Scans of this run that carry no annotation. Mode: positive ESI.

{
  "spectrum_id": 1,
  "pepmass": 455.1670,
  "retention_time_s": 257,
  "mzs": [136.0755, 164.0701, 165.0737, 228.0769, 271.0823, 272.0800, 314.0879, 315.0902, 332.0987, 333.1008],
  "intensities": [151, 397, 58, 66, 77, 38, 283, 35, 999, 167]
}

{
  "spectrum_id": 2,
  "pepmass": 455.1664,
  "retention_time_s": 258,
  "mzs": [136.0757, 164.0698, 165.0727, 228.0744, 245.1055, 271.0815, 314.0873, 315.0906, 332.0981, 333.1005],
  "intensities": [118, 390, 67, 97, 40, 88, 265, 52, 999, 205]
}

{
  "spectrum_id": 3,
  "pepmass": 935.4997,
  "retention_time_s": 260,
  "mzs": [163.0376, 186.0757, 203.1011, 283.1771, 287.1355, 289.1534, 475.1655, 526.1516, 915.5265, 935.5024],
  "intensities": [66, 100, 62, 52, 54, 67, 58, 56, 51, 999]
}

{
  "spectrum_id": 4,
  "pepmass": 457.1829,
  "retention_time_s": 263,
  "mzs": [136.0753, 164.0699, 165.0732, 228.0756, 271.0818, 286.0958, 314.0879, 315.0883, 332.0985, 333.1010],
  "intensities": [139, 426, 44, 57, 55, 33, 264, 61, 999, 164]
}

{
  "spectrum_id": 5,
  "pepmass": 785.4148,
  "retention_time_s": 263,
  "mzs": [116.0726, 133.0867, 143.1173, 163.0417, 217.1247, 239.1112, 332.0965, 513.1268, 722.3099, 785.4146],
  "intensities": [25, 24, 32, 21, 21, 21, 52, 23, 21, 999]
}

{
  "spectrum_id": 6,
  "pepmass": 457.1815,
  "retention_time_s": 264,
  "mzs": [136.0744, 164.0702, 228.0752, 270.0945, 271.0815, 272.0791, 314.0874, 315.0906, 332.0980, 333.1015],
  "intensities": [141, 394, 97, 60, 103, 81, 335, 66, 999, 231]
}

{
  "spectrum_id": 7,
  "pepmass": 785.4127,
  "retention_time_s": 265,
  "mzs": [104.0539, 229.1616, 250.1083, 271.0591, 328.1219, 432.2132, 534.3354, 552.7231, 733.3510, 785.4097],
  "intensities": [60, 72, 60, 87, 75, 74, 60, 61, 58, 999]
}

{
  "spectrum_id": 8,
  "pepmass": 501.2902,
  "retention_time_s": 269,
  "mzs": [111.0436, 113.0604, 133.0840, 137.0607, 155.0706, 177.1121, 197.0771, 199.0951, 215.1364, 287.1525],
  "intensities": [260, 320, 999, 373, 384, 311, 296, 334, 268, 313]
}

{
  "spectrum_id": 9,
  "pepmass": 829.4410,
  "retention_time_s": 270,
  "mzs": [136.0712, 180.0980, 230.1105, 239.1546, 301.1424, 303.0878, 303.1706, 419.1883, 633.1781, 829.4370],
  "intensities": [69, 58, 80, 63, 56, 104, 60, 53, 65, 999]
}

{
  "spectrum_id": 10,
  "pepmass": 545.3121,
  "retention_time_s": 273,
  "mzs": [133.0875, 177.1088, 217.0987, 239.1493, 261.1295, 283.1767, 520.2616, 542.2787, 542.7803, 543.2802],
  "intensities": [475, 253, 179, 200, 284, 181, 341, 858, 999, 243]
}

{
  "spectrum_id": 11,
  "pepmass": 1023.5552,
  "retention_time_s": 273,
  "mzs": [111.0463, 229.1558, 301.1504, 305.1493, 366.1322, 384.1436, 410.1580, 725.2565, 862.2261, 1023.5626],
  "intensities": [102, 169, 156, 100, 112, 107, 102, 118, 111, 999]
}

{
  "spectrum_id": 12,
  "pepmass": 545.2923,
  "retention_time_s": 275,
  "mzs": [133.0847, 217.1033, 261.1299, 305.1576, 349.1849, 393.2098, 542.2739, 542.7778, 543.2776, 545.2849],
  "intensities": [191, 121, 104, 91, 121, 90, 444, 500, 181, 999]
}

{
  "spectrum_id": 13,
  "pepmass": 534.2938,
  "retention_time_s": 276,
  "mzs": [217.1579, 235.1697, 236.1745, 261.1274, 305.1536, 349.1813, 393.2094, 394.2103, 437.2314, 481.2679],
  "intensities": [999, 351, 230, 302, 390, 343, 316, 263, 496, 257]
}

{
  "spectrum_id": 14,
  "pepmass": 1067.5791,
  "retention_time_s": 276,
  "mzs": [138.0509, 166.0816, 168.0655, 195.1467, 204.0900, 287.1476, 332.1743, 375.1851, 598.2144, 1067.5802],
  "intensities": [41, 36, 38, 35, 34, 40, 35, 38, 45, 999]
}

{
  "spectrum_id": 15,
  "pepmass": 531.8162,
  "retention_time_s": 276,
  "mzs": [133.0850, 155.0690, 173.0778, 177.1072, 217.1561, 235.1719, 349.1846, 393.2130, 437.2372, 438.2386],
  "intensities": [385, 133, 130, 171, 999, 502, 160, 132, 227, 141]
}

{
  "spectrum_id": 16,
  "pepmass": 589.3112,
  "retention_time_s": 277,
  "mzs": [277.0906, 343.1645, 349.1827, 393.2069, 437.2324, 586.3026, 586.8046, 587.3036, 587.8060, 589.3106],
  "intensities": [126, 153, 136, 160, 233, 340, 275, 207, 206, 999]
}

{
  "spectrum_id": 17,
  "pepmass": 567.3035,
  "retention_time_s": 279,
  "mzs": [133.0860, 177.1100, 217.1051, 393.2084, 437.2329, 542.7854, 564.2871, 564.7900, 565.2923, 567.2984],
  "intensities": [109, 76, 110, 194, 88, 88, 381, 375, 208, 999]
}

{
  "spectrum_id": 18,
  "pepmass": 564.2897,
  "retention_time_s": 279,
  "mzs": [133.0843, 177.1074, 261.1310, 305.1575, 349.1851, 393.2077, 437.2343, 481.2681, 542.2756, 564.2894],
  "intensities": [155, 125, 197, 173, 128, 190, 111, 111, 118, 999]
}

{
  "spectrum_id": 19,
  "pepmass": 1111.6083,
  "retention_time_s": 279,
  "mzs": [133.0847, 177.1137, 199.0950, 221.1353, 244.1242, 287.1499, 288.1573, 366.1470, 1108.7134, 1111.6099],
  "intensities": [44, 29, 33, 25, 29, 22, 33, 22, 23, 999]
}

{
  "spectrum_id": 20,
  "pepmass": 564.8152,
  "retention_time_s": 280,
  "mzs": [133.0843, 177.1117, 199.0959, 233.0676, 271.0598, 305.1533, 349.1846, 393.2114, 481.2622, 542.2736],
  "intensities": [936, 667, 505, 492, 593, 593, 798, 940, 999, 470]
}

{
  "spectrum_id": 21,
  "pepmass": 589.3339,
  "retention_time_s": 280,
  "mzs": [133.0850, 155.0694, 177.1125, 243.1192, 343.1620, 393.2094, 586.3041, 586.8058, 587.3095, 587.7974],
  "intensities": [999, 441, 462, 269, 283, 452, 782, 806, 441, 291]
}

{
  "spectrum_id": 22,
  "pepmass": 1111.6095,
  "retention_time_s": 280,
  "mzs": [133.0862, 151.0405, 168.0627, 204.0807, 220.1292, 243.1237, 287.1514, 419.2234, 1017.6115, 1111.6080],
  "intensities": [67, 40, 38, 69, 36, 44, 68, 39, 35, 999]
}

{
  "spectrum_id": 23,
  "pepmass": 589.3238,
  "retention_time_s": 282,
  "mzs": [111.0441, 133.0854, 177.1117, 261.1284, 305.1562, 349.1816, 393.2070, 586.3025, 586.8058, 587.3046],
  "intensities": [130, 200, 200, 155, 105, 116, 104, 491, 999, 273]
}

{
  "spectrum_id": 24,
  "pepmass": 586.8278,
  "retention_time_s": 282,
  "mzs": [133.0845, 177.1111, 217.1039, 261.1294, 287.1449, 305.1567, 393.2071, 437.2354, 564.2939, 565.2899],
  "intensities": [999, 341, 301, 327, 305, 396, 366, 343, 294, 380]
}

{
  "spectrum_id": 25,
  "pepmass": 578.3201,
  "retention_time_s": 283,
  "mzs": [111.0447, 133.0845, 177.1121, 217.1023, 261.1287, 305.1559, 349.1821, 393.2074, 437.2325, 481.2558],
  "intensities": [533, 929, 494, 494, 916, 999, 746, 859, 783, 472]
}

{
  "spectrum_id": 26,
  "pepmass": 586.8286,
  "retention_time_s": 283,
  "mzs": [111.0450, 133.0855, 177.1115, 217.1040, 261.1321, 305.1559, 349.1808, 393.2077, 437.2335, 481.2591],
  "intensities": [393, 999, 407, 442, 536, 419, 562, 906, 594, 519]
}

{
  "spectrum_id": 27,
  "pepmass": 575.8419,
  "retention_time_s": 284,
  "mzs": [133.0849, 177.1121, 243.1219, 261.1298, 305.1551, 349.1818, 393.2098, 437.2333, 481.2562, 556.3606],
  "intensities": [999, 387, 394, 348, 358, 547, 605, 698, 437, 488]
}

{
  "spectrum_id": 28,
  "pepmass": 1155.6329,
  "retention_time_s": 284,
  "mzs": [177.0524, 177.1132, 204.0883, 274.0849, 287.1472, 419.2263, 436.1895, 643.2787, 1151.6855, 1155.6383],
  "intensities": [50, 61, 54, 52, 47, 32, 32, 36, 40, 999]
}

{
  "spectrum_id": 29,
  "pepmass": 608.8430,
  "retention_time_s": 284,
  "mzs": [99.0417, 111.0435, 133.0847, 137.0584, 177.1108, 217.1004, 261.1304, 287.1483, 343.1624, 437.2351],
  "intensities": [168, 231, 999, 178, 254, 237, 256, 180, 267, 225]
}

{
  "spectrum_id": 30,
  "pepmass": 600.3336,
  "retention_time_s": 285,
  "mzs": [111.0429, 133.0856, 137.0585, 159.0892, 217.1059, 261.1272, 305.1538, 349.1773, 393.2089, 437.2348],
  "intensities": [397, 867, 386, 390, 447, 999, 554, 394, 730, 684]
}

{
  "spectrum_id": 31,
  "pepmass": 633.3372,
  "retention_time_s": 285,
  "mzs": [133.0854, 217.1002, 305.1573, 349.1819, 393.2050, 437.2343, 630.3242, 630.8318, 631.3333, 633.3367],
  "intensities": [107, 84, 69, 90, 101, 113, 211, 299, 117, 999]
}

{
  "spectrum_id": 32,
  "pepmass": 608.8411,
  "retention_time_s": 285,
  "mzs": [133.0848, 177.1115, 261.1323, 305.1562, 343.1608, 349.1815, 393.2077, 437.2332, 481.2592, 586.8098],
  "intensities": [999, 391, 322, 489, 391, 396, 290, 628, 283, 285]
}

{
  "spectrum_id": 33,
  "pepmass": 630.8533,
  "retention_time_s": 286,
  "mzs": [133.0854, 177.1114, 243.1229, 305.1547, 331.1701, 349.1797, 393.2077, 437.2358, 481.2603, 608.3042],
  "intensities": [999, 442, 481, 838, 338, 494, 931, 510, 680, 344]
}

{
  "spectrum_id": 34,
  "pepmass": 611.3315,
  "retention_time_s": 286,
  "mzs": [133.0850, 177.1129, 305.1561, 393.2082, 437.2356, 608.3183, 608.8207, 609.3199, 609.8262, 611.3262],
  "intensities": [119, 61, 74, 61, 81, 156, 279, 139, 58, 999]
}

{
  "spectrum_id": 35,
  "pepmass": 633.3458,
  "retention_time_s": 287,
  "mzs": [133.0868, 175.0910, 177.1098, 261.1320, 393.2084, 437.2324, 630.3296, 630.8342, 631.3319, 633.3407],
  "intensities": [276, 116, 209, 130, 137, 114, 241, 201, 149, 999]
}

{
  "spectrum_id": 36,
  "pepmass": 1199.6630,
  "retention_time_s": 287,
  "mzs": [133.0886, 139.0755, 177.1122, 204.0839, 243.1269, 406.1770, 407.1894, 1121.4064, 1196.9777, 1199.6660],
  "intensities": [92, 50, 45, 39, 37, 50, 39, 35, 34, 999]
}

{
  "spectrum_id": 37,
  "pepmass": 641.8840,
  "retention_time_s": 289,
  "mzs": [133.0855, 177.1128, 225.1055, 261.1318, 305.1620, 349.1809, 393.2072, 437.2391, 481.2590, 537.2825],
  "intensities": [999, 336, 303, 389, 341, 410, 380, 350, 464, 335]
}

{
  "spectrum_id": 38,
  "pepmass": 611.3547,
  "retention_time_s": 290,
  "mzs": [99.0424, 111.0435, 113.0586, 133.0853, 137.0589, 155.0690, 177.1113, 199.0955, 608.3143, 608.8182],
  "intensities": [137, 385, 156, 999, 164, 266, 400, 145, 152, 181]
}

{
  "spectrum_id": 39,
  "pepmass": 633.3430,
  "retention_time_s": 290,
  "mzs": [133.0854, 349.1823, 393.2061, 437.2339, 481.2627, 630.3296, 630.8314, 631.3284, 631.8301, 633.3396],
  "intensities": [101, 67, 82, 78, 71, 296, 262, 152, 90, 999]
}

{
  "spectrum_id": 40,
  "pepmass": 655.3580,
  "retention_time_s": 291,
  "mzs": [133.0845, 155.0683, 177.1104, 199.0962, 287.1440, 437.2303, 481.2613, 652.3425, 652.8373, 655.3488],
  "intensities": [564, 120, 174, 173, 156, 127, 131, 294, 217, 999]
}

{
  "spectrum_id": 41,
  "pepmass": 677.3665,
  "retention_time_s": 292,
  "mzs": [133.0848, 349.1812, 393.2100, 437.2330, 481.2584, 674.3541, 674.8552, 675.3577, 675.8569, 677.3630],
  "intensities": [85, 77, 77, 59, 57, 174, 191, 92, 78, 999]
}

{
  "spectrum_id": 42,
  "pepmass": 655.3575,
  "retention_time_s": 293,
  "mzs": [133.0857, 177.1107, 271.0599, 272.0607, 305.1542, 349.1802, 652.3405, 652.8443, 653.3483, 655.3521],
  "intensities": [107, 60, 43, 49, 46, 45, 174, 184, 95, 999]
}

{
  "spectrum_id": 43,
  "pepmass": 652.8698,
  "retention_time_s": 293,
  "mzs": [133.0855, 177.1116, 261.1322, 271.0594, 272.0623, 349.1822, 393.2068, 437.2375, 481.2612, 525.2877],
  "intensities": [135, 44, 46, 999, 212, 41, 48, 68, 42, 53]
}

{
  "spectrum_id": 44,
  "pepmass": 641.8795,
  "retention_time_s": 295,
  "mzs": [133.0845, 155.0707, 166.0891, 177.1107, 217.1054, 261.1276, 349.1831, 393.2080, 437.2318, 481.2583],
  "intensities": [999, 307, 230, 232, 358, 336, 296, 421, 382, 360]
}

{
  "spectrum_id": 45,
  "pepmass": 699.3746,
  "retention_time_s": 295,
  "mzs": [133.0844, 349.1806, 393.2055, 437.2337, 481.2614, 525.2866, 696.3672, 696.8656, 697.3655, 699.3734],
  "intensities": [113, 70, 47, 65, 90, 60, 169, 139, 127, 999]
}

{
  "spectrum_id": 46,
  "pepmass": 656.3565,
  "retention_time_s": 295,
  "mzs": [111.0430, 133.0849, 137.0579, 155.0692, 177.1108, 199.0955, 271.0559, 287.1465, 652.8384, 656.3529],
  "intensities": [171, 999, 171, 301, 458, 189, 300, 217, 184, 488]
}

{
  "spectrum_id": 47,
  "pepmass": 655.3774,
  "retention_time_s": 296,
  "mzs": [111.0427, 133.0847, 137.0578, 155.0693, 177.1109, 195.1197, 271.0584, 272.0616, 652.3395, 652.8378],
  "intensities": [149, 999, 223, 278, 441, 148, 442, 386, 201, 151]
}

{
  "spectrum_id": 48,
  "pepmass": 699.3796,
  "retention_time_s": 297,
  "mzs": [133.0848, 155.0676, 177.1100, 393.2072, 437.2283, 481.2560, 696.3669, 696.8671, 697.3688, 699.3751],
  "intensities": [613, 176, 243, 143, 130, 168, 189, 217, 139, 999]
}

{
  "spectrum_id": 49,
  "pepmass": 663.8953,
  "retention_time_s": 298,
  "mzs": [114.1025, 133.0853, 177.1103, 261.1318, 287.1433, 305.1547, 349.1819, 437.2323, 481.2582, 525.2872],
  "intensities": [744, 999, 522, 400, 462, 519, 343, 614, 575, 313]
}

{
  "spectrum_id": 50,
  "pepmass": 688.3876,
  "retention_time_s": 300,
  "mzs": [133.0854, 177.1101, 217.1040, 261.1320, 305.1572, 349.1811, 393.2067, 437.2339, 481.2609, 525.2907],
  "intensities": [999, 706, 269, 330, 600, 541, 355, 442, 426, 369]
}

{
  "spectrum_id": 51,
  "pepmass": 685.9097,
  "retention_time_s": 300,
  "mzs": [133.0853, 177.1116, 287.1444, 305.1570, 317.0664, 349.1802, 393.2093, 437.2350, 481.2621, 525.2866],
  "intensities": [999, 482, 323, 291, 366, 308, 403, 335, 406, 309]
}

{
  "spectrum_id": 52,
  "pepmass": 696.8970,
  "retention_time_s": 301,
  "mzs": [111.0438, 133.0850, 155.0686, 177.1128, 305.1595, 349.1821, 393.2073, 437.2359, 481.2607, 525.2872],
  "intensities": [198, 999, 289, 419, 302, 362, 297, 324, 412, 271]
}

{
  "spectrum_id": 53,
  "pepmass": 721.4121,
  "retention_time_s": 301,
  "mzs": [133.0855, 177.1115, 305.1600, 349.1797, 393.2048, 437.2332, 718.3853, 718.8802, 719.3845, 719.8878],
  "intensities": [795, 430, 200, 189, 199, 181, 999, 620, 354, 190]
}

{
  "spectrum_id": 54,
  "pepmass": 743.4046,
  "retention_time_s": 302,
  "mzs": [133.0850, 177.1117, 261.1254, 349.1807, 393.2042, 525.2897, 740.3989, 740.9074, 741.3931, 743.4020],
  "intensities": [171, 92, 64, 81, 98, 70, 128, 99, 130, 999]
}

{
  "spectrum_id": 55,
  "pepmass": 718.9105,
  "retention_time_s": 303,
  "mzs": [133.0851, 177.1122, 261.1300, 305.1566, 349.1818, 393.2072, 437.2354, 481.2607, 525.2900, 569.3181],
  "intensities": [999, 523, 226, 246, 365, 471, 366, 450, 323, 338]
}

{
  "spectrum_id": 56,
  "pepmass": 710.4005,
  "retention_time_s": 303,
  "mzs": [133.0846, 134.0898, 177.1118, 261.1316, 349.1833, 393.2076, 420.2254, 437.2331, 481.2579, 525.2909],
  "intensities": [999, 374, 684, 401, 587, 523, 344, 602, 649, 603]
}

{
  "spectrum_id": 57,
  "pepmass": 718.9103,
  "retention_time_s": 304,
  "mzs": [133.0851, 177.1111, 243.1194, 287.1506, 305.1556, 349.1831, 393.2075, 437.2331, 481.2630, 525.2871],
  "intensities": [999, 429, 210, 270, 233, 345, 277, 249, 395, 275]
}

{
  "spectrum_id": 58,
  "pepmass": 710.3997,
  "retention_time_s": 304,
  "mzs": [133.0849, 177.1116, 217.1019, 261.1312, 305.1596, 349.1801, 437.2364, 481.2606, 525.2884, 569.3092],
  "intensities": [999, 624, 345, 410, 326, 371, 556, 302, 642, 339]
}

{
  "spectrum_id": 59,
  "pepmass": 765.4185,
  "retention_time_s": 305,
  "mzs": [133.0848, 501.1874, 519.1971, 520.2000, 521.2005, 640.2491, 641.2544, 642.2583, 763.3183, 765.4188],
  "intensities": [34, 32, 999, 312, 79, 102, 100, 50, 319, 153]
}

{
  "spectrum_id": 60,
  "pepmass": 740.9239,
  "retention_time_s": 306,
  "mzs": [133.0856, 177.1105, 261.1295, 305.1566, 349.1859, 393.2062, 437.2318, 481.2587, 525.2848, 569.3105],
  "intensities": [999, 477, 344, 268, 438, 249, 411, 442, 449, 332]
}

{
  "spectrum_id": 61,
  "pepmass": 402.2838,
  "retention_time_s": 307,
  "mzs": [131.0882, 139.1123, 144.0962, 149.1337, 163.1505, 167.0703, 184.0710, 195.1758, 272.1253, 402.2817],
  "intensities": [227, 257, 281, 227, 281, 220, 265, 222, 470, 999]
}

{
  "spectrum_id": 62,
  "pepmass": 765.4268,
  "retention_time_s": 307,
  "mzs": [133.0851, 177.1104, 519.1960, 520.2011, 641.2573, 762.4097, 762.9065, 763.3179, 763.4054, 765.4166],
  "intensities": [245, 115, 999, 264, 99, 150, 122, 268, 103, 964]
}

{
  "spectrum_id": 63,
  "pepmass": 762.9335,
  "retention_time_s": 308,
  "mzs": [133.0855, 177.1107, 261.1308, 349.1821, 519.1961, 520.1985, 525.2870, 569.3138, 640.2493, 641.2518],
  "intensities": [259, 150, 84, 101, 999, 255, 92, 114, 114, 138]
}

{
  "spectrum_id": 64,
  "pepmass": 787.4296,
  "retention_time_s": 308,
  "mzs": [133.0836, 177.1101, 349.1884, 393.2086, 525.2839, 569.3051, 784.4294, 784.9236, 785.4139, 787.4301],
  "intensities": [219, 127, 118, 124, 132, 96, 116, 146, 97, 999]
}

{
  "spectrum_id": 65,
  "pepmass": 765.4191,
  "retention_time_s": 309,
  "mzs": [133.0848, 343.1630, 519.1951, 520.1984, 521.2013, 587.2827, 640.2454, 762.9125, 763.3177, 765.4153],
  "intensities": [147, 309, 999, 320, 150, 177, 140, 136, 276, 963]
}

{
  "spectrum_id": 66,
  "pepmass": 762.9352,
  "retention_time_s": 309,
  "mzs": [133.0849, 177.1122, 343.1641, 344.1685, 481.2582, 519.1957, 520.1987, 525.2861, 587.2845, 589.2971],
  "intensities": [199, 135, 338, 114, 113, 999, 266, 118, 215, 149]
}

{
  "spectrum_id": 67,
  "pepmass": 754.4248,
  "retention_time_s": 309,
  "mzs": [133.0851, 177.1112, 283.1700, 305.1536, 349.1788, 393.1974, 437.2318, 438.2364, 481.2603, 525.2794],
  "intensities": [999, 824, 320, 318, 764, 487, 369, 287, 493, 343]
}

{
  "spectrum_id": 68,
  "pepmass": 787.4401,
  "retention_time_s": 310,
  "mzs": [133.0856, 177.1115, 287.1436, 305.1517, 393.2086, 437.2369, 525.2874, 784.4185, 784.9193, 785.4177],
  "intensities": [999, 709, 325, 359, 521, 355, 340, 485, 676, 544]
}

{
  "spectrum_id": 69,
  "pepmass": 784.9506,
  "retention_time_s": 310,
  "mzs": [133.0847, 175.0963, 177.1095, 261.1335, 305.1550, 349.1782, 393.2080, 437.2396, 481.2617, 525.2921],
  "intensities": [999, 200, 331, 213, 267, 252, 290, 307, 238, 202]
}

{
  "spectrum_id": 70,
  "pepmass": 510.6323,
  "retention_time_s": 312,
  "mzs": [99.0463, 133.0852, 137.0573, 155.0690, 157.0844, 175.1014, 177.1111, 282.1182, 318.1642, 507.2617],
  "intensities": [279, 999, 590, 263, 330, 383, 376, 250, 243, 233]
}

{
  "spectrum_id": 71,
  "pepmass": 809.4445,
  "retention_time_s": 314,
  "mzs": [133.0855, 137.0590, 177.1095, 375.2005, 437.2310, 525.2915, 569.3096, 806.4343, 806.9351, 809.4421],
  "intensities": [109, 70, 110, 59, 72, 73, 62, 155, 130, 999]
}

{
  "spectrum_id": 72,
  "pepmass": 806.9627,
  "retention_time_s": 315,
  "mzs": [133.0844, 134.0888, 177.1098, 305.1526, 349.1831, 375.2004, 393.2061, 525.2841, 569.3071, 613.3337],
  "intensities": [839, 344, 999, 297, 298, 264, 332, 433, 326, 301]
}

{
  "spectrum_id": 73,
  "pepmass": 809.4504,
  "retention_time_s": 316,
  "mzs": [133.0844, 175.0961, 177.1111, 349.1837, 481.2596, 507.2696, 525.2935, 806.4287, 806.9387, 809.4449],
  "intensities": [421, 140, 147, 204, 142, 130, 121, 136, 129, 999]
}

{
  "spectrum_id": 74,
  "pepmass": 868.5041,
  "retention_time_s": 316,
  "mzs": [133.0815, 177.0519, 177.1094, 207.0676, 297.1147, 328.1488, 437.2334, 525.2923, 584.2543, 868.5029],
  "intensities": [36, 23, 23, 21, 24, 22, 32, 37, 23, 999]
}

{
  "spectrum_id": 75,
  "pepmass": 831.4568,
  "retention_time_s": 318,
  "mzs": [133.0865, 177.1138, 301.1566, 303.1645, 437.2327, 526.2923, 569.3046, 828.4435, 829.9414, 831.4516],
  "intensities": [621, 181, 175, 150, 209, 145, 136, 171, 283, 999]
}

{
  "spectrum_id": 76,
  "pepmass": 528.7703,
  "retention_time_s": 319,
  "mzs": [120.0791, 151.0795, 161.1352, 255.2144, 416.3509, 457.1977, 457.7013, 519.7672, 520.2639, 528.7690],
  "intensities": [234, 117, 118, 114, 265, 178, 135, 201, 125, 999]
}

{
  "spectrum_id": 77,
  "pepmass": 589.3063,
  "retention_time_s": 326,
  "mzs": [343.1689, 343.7749, 344.1693, 345.1710, 464.2176, 465.2243, 466.2304, 467.2390, 587.2861, 589.3036],
  "intensities": [999, 42, 725, 75, 192, 172, 101, 81, 62, 254]
}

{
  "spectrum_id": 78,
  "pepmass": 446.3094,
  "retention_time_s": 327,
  "mzs": [121.1021, 133.0997, 167.1131, 213.1651, 249.1823, 343.1718, 351.2080, 352.2115, 430.3258, 446.3093],
  "intensities": [228, 244, 204, 320, 447, 254, 210, 181, 171, 999]
}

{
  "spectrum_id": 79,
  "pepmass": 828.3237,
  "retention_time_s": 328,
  "mzs": [122.0597, 180.1008, 181.1050, 301.1534, 302.1538, 303.1687, 391.0971, 403.0926, 404.1001, 528.1783],
  "intensities": [73, 999, 48, 946, 172, 144, 70, 203, 43, 114]
}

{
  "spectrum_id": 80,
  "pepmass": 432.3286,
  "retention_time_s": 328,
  "mzs": [144.1000, 147.1154, 180.1011, 223.1279, 257.1877, 259.2033, 293.2079, 294.2077, 398.2335, 432.3286],
  "intensities": [439, 332, 463, 330, 298, 348, 669, 271, 289, 999]
}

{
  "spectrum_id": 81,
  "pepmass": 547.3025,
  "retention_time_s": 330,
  "mzs": [147.0475, 147.1158, 163.1456, 205.1589, 225.1637, 337.2521, 338.2539, 343.1587, 435.2273, 547.3046],
  "intensities": [227, 235, 163, 281, 188, 226, 190, 242, 184, 999]
}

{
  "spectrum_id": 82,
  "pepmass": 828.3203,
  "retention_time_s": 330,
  "mzs": [180.1006, 181.1041, 301.1526, 302.1530, 303.1690, 304.1731, 403.0925, 481.2564, 526.1667, 527.1664],
  "intensities": [999, 151, 476, 123, 777, 113, 152, 76, 144, 85]
}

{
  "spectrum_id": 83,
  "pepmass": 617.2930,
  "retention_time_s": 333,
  "mzs": [229.1588, 343.1630, 373.1732, 374.1750, 390.1777, 462.1960, 463.2049, 464.2169, 477.9834, 585.2707],
  "intensities": [108, 167, 999, 295, 117, 225, 326, 171, 116, 143]
}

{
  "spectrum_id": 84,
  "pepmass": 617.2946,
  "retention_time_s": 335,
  "mzs": [127.0385, 130.0879, 299.1391, 373.1751, 374.1775, 462.2011, 463.2088, 464.2192, 465.2307, 558.0090],
  "intensities": [92, 100, 101, 999, 259, 152, 107, 194, 166, 128]
}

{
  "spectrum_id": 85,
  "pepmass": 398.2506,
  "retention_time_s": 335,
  "mzs": [109.0612, 135.1173, 144.1009, 149.1326, 157.0984, 161.1289, 166.0923, 179.1417, 319.1852, 398.2481],
  "intensities": [753, 999, 579, 534, 529, 784, 570, 520, 598, 598]
}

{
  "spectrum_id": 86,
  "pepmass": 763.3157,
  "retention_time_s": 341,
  "mzs": [462.1996, 463.2081, 464.2119, 585.2642, 587.2874, 588.2878, 638.2314, 639.2454, 640.2457, 763.3148],
  "intensities": [999, 824, 330, 177, 622, 409, 313, 332, 253, 191]
}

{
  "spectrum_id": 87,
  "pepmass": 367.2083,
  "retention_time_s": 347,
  "mzs": [121.0986, 143.0866, 147.1178, 215.1823, 263.0793, 277.0928, 281.0877, 287.0533, 294.0713, 367.2089],
  "intensities": [95, 89, 152, 112, 181, 108, 157, 117, 88, 999]
}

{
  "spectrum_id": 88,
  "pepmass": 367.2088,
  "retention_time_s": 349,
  "mzs": [129.0679, 151.0748, 161.1303, 203.0704, 208.0547, 263.0831, 263.1039, 273.1838, 287.0492, 367.2061],
  "intensities": [157, 163, 146, 250, 111, 127, 126, 150, 260, 999]
}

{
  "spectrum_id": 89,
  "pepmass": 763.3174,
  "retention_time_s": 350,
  "mzs": [419.2198, 462.2023, 463.2074, 464.2150, 585.2661, 587.2829, 638.2354, 639.2363, 761.3034, 763.3174],
  "intensities": [172, 777, 999, 502, 342, 649, 364, 735, 210, 183]
}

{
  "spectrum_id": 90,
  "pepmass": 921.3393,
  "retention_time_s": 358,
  "mzs": [297.1214, 299.1364, 583.2535, 584.2549, 585.2589, 745.3044, 746.3137, 759.2743, 760.2950, 921.3349],
  "intensities": [116, 127, 999, 453, 110, 238, 83, 202, 139, 257]
}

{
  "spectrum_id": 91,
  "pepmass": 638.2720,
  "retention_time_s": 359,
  "mzs": [130.0462, 162.0213, 177.0314, 179.0466, 233.0561, 285.1829, 306.0743, 308.0927, 337.2529, 412.2834],
  "intensities": [140, 168, 999, 394, 189, 158, 137, 194, 208, 185]
}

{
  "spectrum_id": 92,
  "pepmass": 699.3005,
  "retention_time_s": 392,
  "mzs": [180.1041, 343.1602, 381.1448, 453.1643, 454.1686, 455.1779, 456.1860, 576.2347, 577.2344, 578.2528],
  "intensities": [107, 241, 197, 480, 362, 674, 122, 999, 370, 237]
}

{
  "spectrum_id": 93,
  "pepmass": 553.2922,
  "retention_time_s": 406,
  "mzs": [133.1001, 135.0784, 161.1308, 163.1115, 203.1796, 211.1476, 339.2660, 498.3382, 502.2986, 553.2921],
  "intensities": [249, 191, 201, 204, 253, 205, 217, 230, 238, 999]
}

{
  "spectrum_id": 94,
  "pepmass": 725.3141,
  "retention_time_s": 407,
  "mzs": [299.1342, 365.1462, 366.1513, 488.2126, 490.2252, 609.2632, 610.2681, 611.2786, 612.2896, 613.2913],
  "intensities": [147, 999, 212, 135, 164, 348, 226, 495, 201, 253]
}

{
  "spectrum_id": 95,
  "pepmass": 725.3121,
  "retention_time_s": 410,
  "mzs": [114.1044, 321.1616, 365.1443, 366.1489, 367.1484, 490.2231, 609.2633, 611.2787, 612.2861, 613.2979],
  "intensities": [239, 325, 905, 367, 261, 222, 325, 999, 500, 264]
}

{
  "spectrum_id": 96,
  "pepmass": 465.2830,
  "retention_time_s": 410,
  "mzs": [117.0706, 133.0988, 159.1154, 161.1317, 171.1146, 173.1331, 189.1605, 251.1661, 447.2883, 465.2773],
  "intensities": [264, 266, 384, 402, 256, 316, 296, 279, 291, 999]
}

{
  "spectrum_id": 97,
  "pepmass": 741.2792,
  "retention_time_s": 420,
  "mzs": [148.1135, 281.1274, 297.1250, 299.1390, 455.1464, 523.2311, 565.2459, 566.2569, 643.3598, 741.2745],
  "intensities": [167, 169, 295, 177, 169, 494, 189, 193, 185, 999]
}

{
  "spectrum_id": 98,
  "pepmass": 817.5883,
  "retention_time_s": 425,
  "mzs": [245.1529, 319.2414, 337.2521, 355.2671, 356.2674, 357.2690, 373.2762, 374.2772, 375.2790, 391.2828],
  "intensities": [80, 54, 137, 999, 803, 91, 931, 473, 57, 53]
}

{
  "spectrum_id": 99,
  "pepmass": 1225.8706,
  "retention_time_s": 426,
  "mzs": [355.2646, 356.2663, 373.2761, 374.2773, 391.2838, 799.5721, 800.5748, 817.5849, 818.5879, 819.5894],
  "intensities": [812, 260, 999, 490, 128, 106, 56, 343, 249, 64]
}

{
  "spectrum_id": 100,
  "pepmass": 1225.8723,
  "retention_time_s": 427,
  "mzs": [355.2649, 356.2669, 373.2763, 374.2776, 375.2790, 391.2841, 799.5705, 800.5742, 817.5840, 818.5861],
  "intensities": [831, 301, 999, 509, 53, 127, 98, 52, 315, 200]
}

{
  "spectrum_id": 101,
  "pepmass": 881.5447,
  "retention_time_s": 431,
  "mzs": [245.1520, 337.2518, 355.2625, 356.2653, 357.2755, 373.2730, 374.2751, 375.2774, 391.2853],
  "intensities": [33, 68, 999, 282, 143, 820, 184, 47, 59]
}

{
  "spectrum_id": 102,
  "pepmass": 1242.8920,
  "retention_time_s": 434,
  "mzs": [355.2628, 356.2650, 373.2735, 374.2753, 391.2821, 426.3198, 427.3247, 431.2760, 817.5811, 818.5840],
  "intensities": [486, 122, 999, 261, 120, 929, 231, 141, 372, 227]
}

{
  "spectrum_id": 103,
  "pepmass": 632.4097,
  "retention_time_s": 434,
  "mzs": [213.1591, 355.2623, 356.2645, 373.2724, 431.2801, 447.2376, 448.2439, 465.2509, 466.2559, 483.2613],
  "intensities": [75, 999, 311, 87, 133, 359, 91, 411, 77, 77]
}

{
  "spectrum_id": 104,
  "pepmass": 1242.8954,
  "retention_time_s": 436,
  "mzs": [355.2605, 356.2648, 373.2721, 374.2769, 391.2815, 426.3214, 427.3232, 799.5678, 817.5779, 818.5850],
  "intensities": [453, 220, 999, 269, 163, 967, 268, 109, 324, 202]
}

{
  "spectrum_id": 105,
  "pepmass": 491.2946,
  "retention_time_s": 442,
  "mzs": [107.0825, 133.1017, 147.1181, 159.0893, 215.1768, 221.1492, 287.1483, 475.3019, 489.2810, 491.2960],
  "intensities": [195, 206, 197, 184, 223, 194, 230, 205, 319, 999]
}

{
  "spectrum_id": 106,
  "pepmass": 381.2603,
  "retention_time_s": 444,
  "mzs": [121.1023, 159.1186, 166.0883, 169.1043, 180.0993, 185.1540, 215.0991, 242.2000, 299.1364, 381.2605],
  "intensities": [165, 125, 184, 134, 140, 125, 118, 117, 148, 999]
}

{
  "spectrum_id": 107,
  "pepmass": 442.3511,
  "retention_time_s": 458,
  "mzs": [107.0858, 109.1014, 121.1013, 131.0862, 133.0994, 147.1164, 161.1320, 175.1481, 213.1651, 442.3518],
  "intensities": [204, 118, 111, 124, 156, 168, 174, 111, 110, 999]
}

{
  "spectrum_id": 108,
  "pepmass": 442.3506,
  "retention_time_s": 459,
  "mzs": [95.0836, 107.0869, 109.0996, 119.0845, 135.1152, 144.1024, 161.1322, 230.1148, 245.2287, 442.3526],
  "intensities": [117, 157, 121, 153, 125, 177, 127, 117, 111, 999]
}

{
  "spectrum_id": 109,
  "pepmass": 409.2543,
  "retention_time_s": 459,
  "mzs": [109.0975, 119.0836, 123.0818, 129.0719, 147.1161, 159.1181, 161.1277, 189.1588, 213.1617, 409.2528],
  "intensities": [112, 132, 89, 117, 108, 123, 129, 118, 113, 999]
}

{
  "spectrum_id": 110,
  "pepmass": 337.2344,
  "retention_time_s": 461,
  "mzs": [102.9750, 124.1050, 157.1024, 166.0792, 188.0513, 201.0950, 227.0694, 230.1469, 241.1864, 337.2320],
  "intensities": [116, 113, 191, 118, 121, 108, 106, 144, 106, 999]
}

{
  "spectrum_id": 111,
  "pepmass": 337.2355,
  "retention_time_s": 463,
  "mzs": [142.0729, 143.0829, 145.1026, 159.1181, 165.1262, 173.1316, 177.0519, 197.1316, 209.1333, 337.2351],
  "intensities": [243, 241, 215, 290, 322, 322, 196, 202, 249, 999]
}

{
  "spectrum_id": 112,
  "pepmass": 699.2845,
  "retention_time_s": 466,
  "mzs": [137.0264, 308.1249, 311.2170, 355.2607, 503.2435, 562.2559, 563.2613, 564.2653, 565.2704, 699.2834],
  "intensities": [44, 15, 23, 17, 23, 237, 264, 73, 13, 999]
}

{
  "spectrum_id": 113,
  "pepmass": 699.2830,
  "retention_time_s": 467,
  "mzs": [137.0258, 139.0267, 413.2733, 503.2440, 504.2473, 562.2557, 563.2629, 564.2675, 565.2684, 699.2845],
  "intensities": [61, 14, 15, 37, 14, 263, 228, 82, 19, 999]
}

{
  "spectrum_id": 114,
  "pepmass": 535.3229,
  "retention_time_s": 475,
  "mzs": [126.0191, 133.0967, 161.0952, 175.1083, 279.1582, 281.1797, 437.3081, 515.3023, 533.3090, 535.3265],
  "intensities": [235, 240, 227, 273, 227, 232, 266, 240, 639, 999]
}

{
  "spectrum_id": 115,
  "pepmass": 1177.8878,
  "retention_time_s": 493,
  "mzs": [339.2683, 357.2825, 358.2834, 359.2853, 375.2900, 376.2929, 785.5950],
  "intensities": [67, 999, 581, 62, 223, 61, 37]
}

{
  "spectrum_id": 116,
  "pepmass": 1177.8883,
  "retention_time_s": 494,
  "mzs": [339.2677, 357.2822, 358.2830, 359.2849, 375.2896, 376.2927, 393.2996, 785.5941],
  "intensities": [71, 999, 544, 58, 213, 53, 39, 32]
}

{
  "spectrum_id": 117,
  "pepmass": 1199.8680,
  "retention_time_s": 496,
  "mzs": [357.2766, 415.2814, 416.2851, 417.2860, 433.2903, 434.2937, 805.5218, 807.5738],
  "intensities": [101, 999, 275, 43, 199, 62, 31, 40]
}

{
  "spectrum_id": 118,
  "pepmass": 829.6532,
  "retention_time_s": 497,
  "mzs": [215.1803, 243.2090, 255.2108, 357.2775, 358.2774, 365.3181, 383.3295, 384.3326, 401.3401, 402.3424],
  "intensities": [129, 125, 98, 739, 184, 192, 741, 276, 999, 279]
}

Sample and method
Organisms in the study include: Homo sapiens, Rattus norvegicus
MS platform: maXis
Preparation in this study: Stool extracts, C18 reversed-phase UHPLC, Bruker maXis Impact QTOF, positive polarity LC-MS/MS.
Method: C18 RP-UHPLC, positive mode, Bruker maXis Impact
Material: stool
Study: Global Stool Dataset - C18-LC-MS/MS Positive polarity
